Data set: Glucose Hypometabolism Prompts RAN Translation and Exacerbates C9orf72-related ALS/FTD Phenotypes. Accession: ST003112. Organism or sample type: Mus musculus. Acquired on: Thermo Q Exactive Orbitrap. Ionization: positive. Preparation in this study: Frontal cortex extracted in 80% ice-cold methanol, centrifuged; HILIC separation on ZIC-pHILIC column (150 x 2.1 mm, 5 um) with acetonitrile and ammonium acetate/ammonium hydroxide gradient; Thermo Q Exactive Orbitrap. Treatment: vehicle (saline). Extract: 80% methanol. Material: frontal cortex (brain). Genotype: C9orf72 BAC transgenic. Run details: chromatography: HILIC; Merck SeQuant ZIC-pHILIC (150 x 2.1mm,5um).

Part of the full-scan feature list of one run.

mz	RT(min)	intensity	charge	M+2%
283.018	12.60	7.2e4	-	-
109.028	12.60	2.3e4	-	-
313.175	12.60	1.5e4	-	-
149.023	12.62	2.3e4	-	-
193.097	12.62	2.2e4	-	-
396.860	12.62	2.0e4	-	-
454.815	12.62	1.7e4	-	-
493.852	12.62	1.7e4	-	-
444.269	12.62	1.6e4	-	-
202.143	12.62	1.5e4	-	-
358.875	12.65	9.1e4	-	-
498.807	12.65	2.7e4	-	-
676.749	12.65	2.1e4	-	-
286.067	12.65	1.5e4	-	-
562.153	12.67	5.7e4	-	-
165.008	12.67	1.8e4	-	-
146.117	12.67	1.5e4	-	-
255.096	12.69	2.5e5	1	-
192.032	12.69	1.3e5	-	-
261.036	12.69	9.6e4	-	-
369.248	12.69	6.2e4	-	-
206.065	12.69	6.1e4	-	-
212.105	12.69	4.3e4	-	-
163.139	12.69	3.9e4	-	-
146.027	12.69	2.5e4	-	-
184.133	12.69	1.7e4	-	-
331.001	12.69	1.7e4	-	-
140.037	12.69	1.6e4	-	-
300.191	12.69	1.6e4	-	-
243.073	12.71	6.4e4	-	-
76.076	12.71	3.2e4	-	-
338.900	12.71	2.5e4	-	-
323.090	12.71	2.1e4	-	-
200.127	12.71	1.9e4	-	-
178.143	12.71	1.8e4	-	-
191.127	12.71	1.6e4	-	-
159.099	12.71	1.5e4	-	-
113.034	12.71	1.5e4	-	-
163.127	12.73	4.4e4	-	-
100.039	12.73	3.0e4	-	-
